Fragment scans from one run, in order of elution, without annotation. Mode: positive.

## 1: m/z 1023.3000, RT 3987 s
229.065 (108), 316.241 (244), 337.298 (146), 469.302 (206), 485.464 (107), 605.657 (252), 613.907 (95), 617.673 (274), 639.464 (178), 647.059 (622), 655.632 (63), 658.772 (192), 665.687 (229), 703.752 (174), 706.710 (263), 742.766 (104), 753.581 (76), 767.850 (196), 781.902 (248), 788.742 (193), 802.911 (346), 825.803 (131), 912.701 (221), 924.909 (333), 932.002 (315), 964.859 (323), 978.055 (382), 980.406 (454), 1005.102 (999), 1005.991 (665)

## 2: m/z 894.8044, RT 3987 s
109.100 (37), 175.813 (25), 180.905 (37), 184.072 (999), 217.769 (25), 250.871 (27), 265.299 (23), 277.964 (25), 284.224 (26), 293.208 (62), 317.209 (42), 319.223 (348), 321.239 (110), 355.208 (30), 562.047 (29), 577.377 (27), 577.519 (80), 613.478 (286), 615.495 (58), 638.478 (43), 639.494 (337), 698.734 (28), 792.987 (26)

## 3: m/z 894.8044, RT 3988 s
319.225 (259), 321.234 (124), 547.663 (59), 549.528 (142), 551.649 (95), 567.565 (55), 575.652 (200), 577.597 (859), 578.620 (262), 579.641 (306), 591.586 (104), 592.584 (221), 593.601 (324), 594.582 (126), 595.648 (287), 597.736 (115), 599.716 (73), 605.699 (85), 611.527 (108), 612.584 (76), 613.546 (608), 615.643 (123), 619.609 (124), 620.599 (191), 621.566 (771), 638.636 (62), 639.571 (999), 641.577 (117), 709.854 (59), 809.783 (81), 831.878 (107), 836.778 (71), 849.642 (57), 859.827 (53), 876.987 (103), 877.849 (212)

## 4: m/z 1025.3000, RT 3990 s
281.250 (105), 380.449 (122), 414.430 (115), 530.591 (161), 533.650 (94), 557.364 (102), 599.439 (185), 658.333 (124), 659.376 (140), 661.732 (323), 716.042 (173), 721.500 (126), 727.728 (439), 729.355 (431), 741.688 (534), 768.382 (121), 780.713 (155), 794.581 (133), 797.027 (153), 802.926 (120), 837.715 (287), 840.060 (318), 842.915 (179), 850.732 (166), 865.844 (181), 879.721 (99), 894.098 (203), 914.729 (240), 947.997 (159), 964.932 (185), 965.937 (184), 966.795 (182), 981.999 (150), 1006.997 (999), 1008.138 (816), 1009.941 (216)

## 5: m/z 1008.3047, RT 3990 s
219.254 (143), 429.124 (350), 435.354 (146), 503.151 (611), 567.679 (166), 609.471 (144), 643.795 (240), 667.631 (157), 686.665 (166), 689.447 (276), 704.431 (145), 725.628 (210), 734.150 (198), 775.969 (173), 837.816 (211), 838.702 (154), 866.801 (255), 897.913 (239), 910.894 (328), 912.533 (182), 920.851 (266), 922.682 (354), 934.340 (173), 943.920 (233), 946.070 (173), 947.634 (564), 949.005 (421), 950.008 (351), 953.023 (341), 973.920 (149), 975.875 (392), 976.897 (521), 977.961 (244), 989.553 (500), 990.189 (999), 991.076 (693)

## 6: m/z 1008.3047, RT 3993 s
320.074 (90), 325.119 (259), 332.984 (126), 345.242 (85), 356.157 (92), 659.965 (219), 671.646 (115), 722.512 (91), 723.442 (159), 728.787 (159), 742.177 (139), 763.194 (143), 765.583 (116), 777.616 (156), 786.700 (97), 821.862 (104), 832.749 (121), 851.931 (254), 865.000 (456), 866.914 (85), 898.978 (253), 910.162 (108), 921.893 (169), 923.051 (210), 929.299 (103), 948.089 (95), 949.008 (191), 949.919 (240), 950.559 (115), 952.712 (172), 973.824 (130), 977.889 (245), 978.703 (249), 982.741 (252), 991.973 (999), 992.901 (640)

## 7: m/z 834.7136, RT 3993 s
184.000 (11), 313.292 (12), 517.412 (15), 535.490 (24), 545.506 (17), 547.546 (25), 549.530 (694), 550.509 (19), 551.533 (11), 552.562 (11), 561.480 (75), 563.589 (23), 575.543 (999), 576.444 (24), 577.536 (267), 578.542 (31), 589.509 (14), 603.577 (300), 604.291 (12), 625.557 (13), 649.541 (33), 747.545 (23), 774.628 (32), 775.652 (35), 776.634 (25), 799.654 (35), 816.091 (10), 817.605 (121)

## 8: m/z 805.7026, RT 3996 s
92.116 (13), 95.085 (33), 97.002 (14), 97.101 (32), 97.879 (12), 109.101 (26), 115.030 (12), 121.101 (17), 124.999 (32), 142.122 (109), 146.980 (34), 151.111 (366), 152.114 (84), 184.072 (999), 185.076 (178), 186.077 (34), 235.157 (14), 239.234 (18), 240.241 (13), 297.087 (16), 383.660 (14), 450.154 (13), 506.391 (20), 517.184 (14), 564.474 (14), 577.516 (79), 578.519 (209), 622.482 (25), 635.457 (14), 641.589 (16), 648.978 (14), 681.628 (18), 711.973 (13), 730.376 (14), 787.576 (18)

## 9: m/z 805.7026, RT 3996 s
183.987 (97), 420.359 (17), 421.418 (26), 504.454 (17), 505.490 (89), 506.401 (129), 531.434 (131), 532.451 (264), 534.545 (14), 549.559 (29), 551.690 (33), 552.577 (19), 577.605 (338), 578.546 (999), 579.608 (21), 605.701 (15), 606.649 (53), 620.657 (25), 663.631 (17), 664.668 (122), 673.497 (14), 680.792 (31), 681.644 (62), 731.666 (12), 745.246 (27), 746.586 (50), 747.647 (15), 759.803 (12), 760.850 (32), 761.634 (12), 762.670 (16), 770.667 (79), 786.887 (43), 787.750 (118), 788.701 (729), 789.443 (26)

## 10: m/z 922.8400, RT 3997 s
319.196 (42), 320.252 (25), 321.189 (24), 575.544 (59), 577.546 (999), 578.309 (67), 579.535 (31), 593.510 (15), 594.565 (28), 595.590 (15), 600.527 (25), 603.536 (470), 604.597 (20), 605.554 (75), 621.583 (27), 623.583 (13), 624.613 (21), 626.560 (14), 637.642 (13), 638.510 (38), 639.520 (135), 640.531 (251), 641.528 (62), 642.553 (66), 643.496 (21), 644.510 (32), 666.610 (13), 668.551 (32), 784.618 (14), 837.733 (340), 838.899 (15), 841.790 (15), 859.765 (297), 860.438 (12), 877.537 (15), 904.804 (78)

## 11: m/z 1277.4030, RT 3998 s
327.227 (302), 428.975 (94), 489.125 (250), 511.330 (157), 577.360 (194), 701.237 (139), 784.621 (116), 819.807 (124), 837.781 (262), 838.852 (105), 850.636 (173), 869.994 (99), 956.144 (168), 1031.657 (131), 1074.733 (175), 1077.746 (90), 1081.078 (166), 1084.116 (98), 1123.566 (181), 1135.835 (119), 1148.226 (256), 1152.173 (203), 1164.429 (133), 1185.859 (183), 1190.357 (139), 1201.359 (999), 1205.096 (95), 1206.321 (476), 1214.760 (143), 1217.186 (204), 1218.225 (420), 1233.906 (81), 1235.010 (278), 1243.874 (81), 1260.348 (617), 1261.300 (226)

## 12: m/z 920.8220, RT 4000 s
317.197 (55), 319.239 (74), 549.538 (126), 573.567 (183), 574.546 (50), 575.575 (354), 577.601 (861), 578.611 (130), 579.548 (261), 590.528 (72), 591.541 (268), 592.593 (449), 593.617 (483), 601.615 (267), 603.531 (483), 604.555 (118), 605.634 (361), 617.578 (113), 618.600 (461), 619.535 (999), 620.604 (116), 621.558 (330), 623.605 (49), 636.740 (56), 637.626 (84), 638.599 (65), 639.566 (209), 647.616 (88), 835.790 (212), 838.728 (254), 839.774 (93), 857.842 (735), 874.954 (114), 875.900 (324), 902.817 (256), 903.963 (123)

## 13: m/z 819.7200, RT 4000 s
98.984 (18), 104.107 (12), 121.101 (13), 124.999 (77), 184.072 (999), 185.076 (240), 186.077 (140), 187.082 (17), 638.792 (12)

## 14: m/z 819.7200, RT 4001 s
183.986 (999), 185.063 (304), 186.048 (146), 520.568 (113), 521.546 (143), 522.537 (81), 537.501 (26), 545.592 (48), 546.597 (141), 547.614 (254), 548.563 (151), 563.511 (180), 565.455 (41), 569.549 (32), 571.563 (60), 573.519 (56), 574.599 (135), 575.526 (280), 576.549 (189), 577.917 (37), 591.627 (73), 597.527 (57), 605.605 (25), 619.384 (38), 634.724 (44), 664.591 (28), 677.709 (27), 759.703 (69), 760.653 (81), 773.859 (27), 776.735 (36), 784.728 (29), 800.782 (183), 801.772 (388), 802.732 (444), 803.848 (38)

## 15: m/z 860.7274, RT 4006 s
313.338 (26), 529.555 (22), 530.615 (17), 543.477 (16), 545.583 (25), 547.542 (17), 561.545 (34), 563.509 (19), 573.628 (23), 575.557 (999), 576.555 (50), 577.578 (116), 578.556 (201), 579.617 (11), 587.492 (50), 589.531 (27), 601.563 (270), 602.271 (11), 603.562 (327), 604.570 (258), 605.529 (13), 606.614 (14), 675.695 (14), 825.711 (109), 841.884 (19), 842.838 (77), 843.775 (231)

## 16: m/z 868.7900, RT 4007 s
184.037 (126), 293.147 (42), 545.533 (43), 546.594 (82), 547.564 (96), 548.474 (115), 549.522 (169), 551.539 (146), 552.695 (36), 569.592 (60), 570.631 (42), 571.526 (196), 572.564 (49), 573.587 (90), 574.618 (43), 575.675 (72), 577.650 (78), 579.627 (73), 587.581 (57), 594.643 (80), 595.548 (131), 596.603 (63), 597.556 (115), 598.987 (36), 599.651 (190), 600.672 (34), 601.660 (56), 603.601 (63), 612.604 (40), 613.547 (174), 615.642 (37), 683.618 (52), 833.778 (101), 850.952 (107), 851.771 (999), 852.768 (35)

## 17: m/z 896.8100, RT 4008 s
303.261 (76), 305.339 (92), 321.239 (267), 549.559 (123), 551.565 (958), 573.550 (99), 574.518 (81), 575.582 (101), 576.604 (106), 577.590 (999), 578.586 (197), 579.595 (322), 595.554 (83), 597.585 (151), 598.551 (96), 599.601 (84), 603.613 (73), 611.556 (75), 613.548 (540), 614.539 (443), 615.553 (594), 616.564 (184), 617.496 (161), 618.629 (91), 619.514 (121), 625.599 (157), 639.567 (567), 640.566 (527), 641.572 (662), 642.618 (116), 730.707 (92), 833.920 (185), 838.735 (235), 877.839 (102), 878.869 (428), 879.901 (130)

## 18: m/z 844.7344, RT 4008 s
95.085 (24), 109.101 (22), 179.874 (12), 184.073 (999), 185.076 (146), 186.077 (54), 190.186 (15), 191.944 (14), 250.184 (13), 275.200 (108), 276.202 (47), 285.975 (13), 288.918 (14), 302.832 (13), 314.271 (15), 357.663 (15), 435.213 (17), 444.698 (14), 524.118 (14), 552.517 (14), 555.125 (13), 560.036 (14), 587.467 (20), 588.474 (20), 662.451 (18)

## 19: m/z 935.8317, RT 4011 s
304.051 (138), 306.017 (143), 576.547 (122), 577.526 (94), 590.517 (101), 592.823 (96), 597.555 (137), 604.602 (123), 605.708 (93), 606.607 (168), 615.525 (93), 621.555 (94), 633.664 (203), 634.625 (235), 639.505 (96), 641.636 (168), 651.574 (326), 652.789 (92), 653.622 (603), 655.609 (161), 657.605 (197), 675.594 (129), 679.715 (277), 683.317 (227), 684.354 (99), 714.592 (92), 757.640 (96), 872.895 (418), 875.684 (428), 897.843 (256), 898.998 (126), 900.017 (385), 900.950 (129), 903.845 (107), 917.836 (999), 918.986 (314)

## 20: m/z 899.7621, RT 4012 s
321.241 (64), 323.267 (125), 577.608 (51), 599.589 (386), 600.582 (55), 601.592 (101), 603.639 (47), 605.650 (71), 614.598 (48), 615.599 (599), 616.594 (175), 617.595 (777), 618.544 (87), 619.595 (71), 621.646 (30), 625.644 (30), 626.599 (51), 627.619 (59), 641.596 (68), 642.611 (176), 643.602 (999), 644.620 (99), 880.908 (35), 881.905 (92)

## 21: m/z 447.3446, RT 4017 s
85.117 (165), 99.101 (161), 141.031 (699), 148.951 (43), 167.007 (11), 289.037 (999), 289.688 (55), 307.123 (300), 307.814 (18), 429.384 (13), 430.975 (29)

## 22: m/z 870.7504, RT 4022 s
95.085 (65), 97.101 (18), 109.101 (49), 121.100 (22), 123.116 (23), 124.999 (41), 135.116 (31), 177.127 (20), 179.142 (58), 180.145 (21), 184.072 (999), 185.076 (67), 186.077 (26), 247.204 (71), 248.209 (23), 275.199 (305), 276.202 (132), 293.207 (55), 313.274 (22), 314.270 (20), 319.223 (356), 320.226 (72), 321.243 (32), 540.450 (25), 551.503 (43), 573.488 (30), 577.512 (47), 578.514 (44), 585.445 (19), 588.466 (23), 599.494 (26), 600.503 (34), 613.477 (420), 614.480 (304), 615.496 (29), 632.492 (19)

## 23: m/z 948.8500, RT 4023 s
575.661 (20), 577.600 (10), 601.587 (427), 603.574 (999), 604.591 (62), 605.590 (243), 606.548 (14), 619.592 (54), 620.626 (50), 621.591 (73), 629.637 (35), 631.582 (28), 644.545 (10), 666.602 (13), 668.614 (16), 670.626 (11), 837.765 (23), 867.914 (54), 885.892 (592), 886.803 (11), 903.820 (19), 930.936 (65)

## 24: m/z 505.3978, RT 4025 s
121.053 (32), 123.069 (38), 137.108 (30), 193.165 (34), 203.182 (33), 221.144 (71), 245.114 (29), 271.138 (36), 281.157 (128), 282.052 (175), 283.020 (253), 293.272 (35), 295.251 (38), 301.129 (38), 311.231 (81), 319.380 (33), 343.148 (50), 371.340 (31), 389.354 (80), 391.475 (31), 405.425 (72), 416.202 (30), 417.241 (158), 431.383 (75), 445.462 (126), 446.655 (54), 447.493 (164), 448.471 (75), 460.213 (288), 461.366 (98), 463.429 (41), 469.328 (50), 487.430 (999), 488.442 (245), 489.208 (52), 497.170 (95)

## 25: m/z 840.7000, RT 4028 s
227.162 (10), 293.269 (47), 311.265 (85), 313.306 (12), 495.521 (999), 519.506 (11), 567.514 (105), 575.555 (24), 595.542 (100), 623.560 (98), 655.615 (58), 779.703 (24), 780.723 (273), 781.733 (105), 793.633 (15), 805.729 (16), 823.117 (16), 823.780 (227)

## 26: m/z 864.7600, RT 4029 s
261.263 (10), 467.429 (25), 547.578 (57), 548.557 (111), 549.551 (213), 550.540 (63), 551.549 (400), 552.603 (14), 563.542 (63), 564.511 (11), 565.512 (78), 573.526 (72), 575.606 (74), 576.651 (78), 577.550 (733), 578.434 (24), 579.714 (17), 590.695 (20), 591.549 (999), 592.487 (64), 593.545 (50), 603.502 (10), 605.660 (27), 619.591 (42), 679.599 (16), 681.723 (21), 721.630 (52), 804.697 (26), 805.620 (187), 811.857 (16), 829.793 (198), 845.994 (13), 847.689 (545)

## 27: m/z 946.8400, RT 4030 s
575.515 (21), 577.636 (20), 601.589 (39), 603.571 (475), 604.546 (36), 605.645 (48), 616.562 (19), 617.547 (114), 618.530 (77), 619.570 (999), 620.672 (19), 621.642 (33), 645.627 (49), 647.592 (27), 883.879 (60), 900.842 (20), 901.803 (97), 928.933 (32), 929.780 (29), 946.846 (116)

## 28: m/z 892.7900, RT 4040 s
293.228 (24), 311.242 (56), 547.520 (832), 548.217 (34), 549.521 (11), 571.518 (12), 573.543 (32), 577.578 (287), 578.586 (15), 579.619 (15), 591.558 (128), 592.604 (11), 593.579 (307), 595.507 (25), 605.613 (24), 619.565 (999), 620.412 (23), 621.521 (163), 647.540 (37), 857.809 (23), 875.726 (305)

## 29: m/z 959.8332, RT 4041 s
549.583 (66), 577.663 (66), 585.498 (65), 599.690 (79), 603.492 (68), 604.796 (63), 618.459 (61), 631.652 (113), 632.608 (122), 637.527 (56), 658.663 (61), 677.547 (90), 687.664 (125), 689.574 (68), 702.745 (55), 721.658 (61), 731.645 (64), 823.791 (64), 840.877 (101), 845.628 (49), 874.699 (999), 879.601 (104), 896.890 (67), 897.979 (74), 899.723 (174), 900.692 (59), 902.094 (145), 907.100 (60), 913.859 (135), 914.919 (260), 916.073 (64), 923.862 (89), 927.848 (178), 929.580 (89), 941.882 (383), 942.832 (129)

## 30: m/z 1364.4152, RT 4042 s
542.419 (48), 736.649 (320), 748.823 (145), 799.790 (161), 858.770 (202), 1036.095 (144), 1110.920 (203), 1164.246 (245), 1194.416 (200), 1247.266 (91), 1318.505 (200), 1328.249 (469), 1346.344 (999), 1347.572 (116)

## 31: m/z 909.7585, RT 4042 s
289.115 (33), 571.605 (41), 577.544 (162), 578.601 (285), 579.571 (173), 580.559 (282), 594.497 (36), 601.567 (104), 603.555 (109), 605.624 (117), 606.663 (189), 607.569 (509), 608.525 (854), 609.533 (172), 610.554 (221), 611.566 (38), 612.603 (44), 613.490 (36), 625.558 (124), 626.769 (40), 627.525 (350), 628.459 (36), 629.603 (78), 635.577 (447), 636.560 (999), 637.628 (42), 639.552 (40), 649.568 (138), 653.675 (41), 757.714 (32), 768.891 (33), 824.714 (64), 849.580 (63), 890.875 (59), 891.853 (468), 892.760 (317)

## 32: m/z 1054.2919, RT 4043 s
147.065 (21), 149.044 (640), 167.055 (135), 207.032 (38), 209.011 (25), 221.083 (715), 225.042 (460), 227.021 (22), 239.094 (358), 266.997 (49), 269.173 (12), 281.050 (507), 283.029 (20), 285.008 (357), 295.101 (40), 299.060 (730), 324.984 (31), 326.966 (26), 330.096 (13), 341.016 (328), 344.975 (169), 355.068 (999), 359.027 (531), 369.195 (13), 400.984 (137), 415.035 (281), 418.994 (86), 429.087 (117), 475.003 (39), 489.051 (19), 505.742 (14), 590.320 (14), 644.308 (14), 709.793 (13), 767.210 (14), 771.889 (13)

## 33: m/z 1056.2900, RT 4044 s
149.044 (999), 150.043 (72), 167.055 (205), 221.083 (864), 222.083 (182), 223.081 (157), 225.042 (730), 226.042 (159), 227.035 (74), 239.094 (497), 240.095 (108), 281.050 (732), 282.050 (184), 283.048 (157), 285.008 (416), 286.010 (86), 287.006 (72), 299.061 (876), 300.062 (286), 301.057 (194), 341.016 (323), 342.017 (140), 343.016 (173), 344.976 (134), 345.977 (78), 355.068 (861), 356.069 (500), 357.066 (429), 359.027 (640), 360.028 (242), 361.026 (167), 400.986 (100), 415.035 (232), 416.035 (84), 417.031 (153), 429.090 (97)

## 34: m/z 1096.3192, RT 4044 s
360.336 (151), 447.432 (238), 471.676 (213), 560.608 (340), 585.612 (150), 602.670 (297), 630.922 (252), 646.538 (215), 667.723 (330), 720.714 (136), 756.966 (168), 760.384 (377), 769.871 (220), 809.801 (207), 825.885 (252), 837.122 (229), 857.775 (160), 891.888 (197), 925.958 (145), 959.423 (152), 963.981 (334), 965.121 (237), 995.009 (350), 997.046 (552), 1002.153 (193), 1024.977 (365), 1035.343 (322), 1037.998 (298), 1047.838 (160), 1052.043 (225), 1053.390 (161), 1061.082 (342), 1062.373 (294), 1063.690 (277), 1065.974 (201), 1079.919 (999)

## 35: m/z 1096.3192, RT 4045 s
393.368 (83), 402.459 (54), 489.439 (81), 503.456 (147), 555.601 (54), 560.267 (87), 653.603 (68), 721.876 (117), 809.781 (94), 810.800 (133), 818.629 (68), 856.710 (103), 857.866 (121), 905.903 (55), 921.947 (100), 935.940 (178), 937.952 (70), 951.254 (61), 982.744 (134), 992.248 (142), 994.111 (98), 996.208 (65), 999.115 (59), 1007.095 (66), 1008.213 (159), 1008.932 (63), 1011.053 (65), 1017.226 (57), 1020.964 (65), 1036.379 (54), 1037.212 (108), 1051.152 (163), 1052.136 (56), 1077.985 (999), 1078.791 (397), 1079.502 (101)

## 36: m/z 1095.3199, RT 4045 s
335.271 (97), 471.262 (155), 494.266 (87), 634.449 (127), 650.604 (98), 669.892 (193), 701.615 (124), 719.500 (95), 725.858 (91), 763.790 (208), 767.787 (99), 771.831 (80), 787.802 (133), 788.736 (174), 881.716 (121), 898.891 (99), 908.577 (187), 933.960 (166), 952.982 (103), 954.838 (406), 970.830 (108), 989.517 (188), 1006.993 (138), 1008.144 (91), 1016.996 (111), 1019.889 (339), 1022.895 (113), 1034.180 (222), 1035.407 (266), 1036.131 (121), 1038.574 (228), 1042.408 (125), 1048.993 (103), 1059.091 (88), 1076.970 (773), 1078.079 (999)

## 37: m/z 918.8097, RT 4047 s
293.183 (21), 311.232 (64), 337.319 (25), 571.578 (19), 573.527 (999), 574.469 (26), 575.576 (31), 577.592 (37), 591.635 (30), 597.543 (61), 599.578 (88), 603.675 (120), 605.639 (36), 617.563 (120), 618.741 (11), 619.590 (443), 621.515 (140), 623.642 (32), 645.593 (12), 647.640 (158), 883.799 (47), 901.112 (20), 901.803 (583), 902.658 (11)

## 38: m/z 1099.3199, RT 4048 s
355.160 (99), 382.049 (99), 521.514 (129), 576.355 (177), 704.679 (203), 712.026 (170), 719.671 (121), 720.462 (143), 730.708 (99), 741.610 (127), 770.591 (130), 772.929 (143), 806.587 (107), 837.747 (286), 839.760 (169), 846.215 (111), 852.672 (259), 853.890 (132), 871.706 (138), 909.890 (153), 913.998 (141), 926.232 (119), 931.539 (152), 951.979 (217), 954.051 (128), 963.187 (218), 984.064 (191), 994.110 (262), 1012.121 (140), 1040.264 (450), 1064.515 (191), 1069.288 (182), 1070.247 (303), 1081.018 (999), 1082.210 (910), 1082.955 (95)

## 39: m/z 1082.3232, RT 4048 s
265.085 (190), 269.251 (76), 355.184 (108), 428.463 (84), 439.421 (82), 452.094 (77), 506.561 (301), 688.955 (71), 717.778 (71), 747.741 (77), 756.640 (141), 804.414 (71), 809.941 (101), 814.213 (103), 831.713 (105), 889.469 (160), 895.145 (84), 907.108 (127), 921.875 (133), 923.960 (103), 936.870 (135), 951.081 (74), 956.004 (73), 966.045 (83), 976.955 (72), 993.215 (118), 1005.843 (357), 1023.052 (152), 1023.953 (210), 1037.926 (197), 1047.211 (123), 1048.139 (172), 1048.874 (74), 1065.107 (999), 1066.036 (362), 1067.050 (149)

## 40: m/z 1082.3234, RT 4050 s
280.997 (178), 291.038 (91), 305.168 (58), 307.105 (53), 341.081 (64), 355.116 (258), 429.035 (120), 456.252 (73), 486.266 (62), 547.446 (83), 559.398 (176), 588.604 (56), 600.675 (58), 737.780 (63), 789.857 (72), 844.608 (80), 899.899 (86), 900.871 (124), 938.291 (58), 967.993 (113), 980.926 (56), 993.993 (155), 1008.256 (78), 1022.061 (77), 1023.092 (64), 1024.250 (156), 1036.089 (98), 1037.612 (150), 1046.225 (145), 1047.194 (118), 1051.067 (59), 1052.776 (98), 1054.067 (70), 1064.015 (999), 1065.110 (406), 1066.043 (95)

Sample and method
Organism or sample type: Mus musculus
Acquired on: LTQ Orbitrap Velos
Time: 1 days
Method: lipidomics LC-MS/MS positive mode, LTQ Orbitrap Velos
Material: lung
Dataset: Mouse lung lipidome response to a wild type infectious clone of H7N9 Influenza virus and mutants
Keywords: omics, lipidomics, H7N9
MassIVE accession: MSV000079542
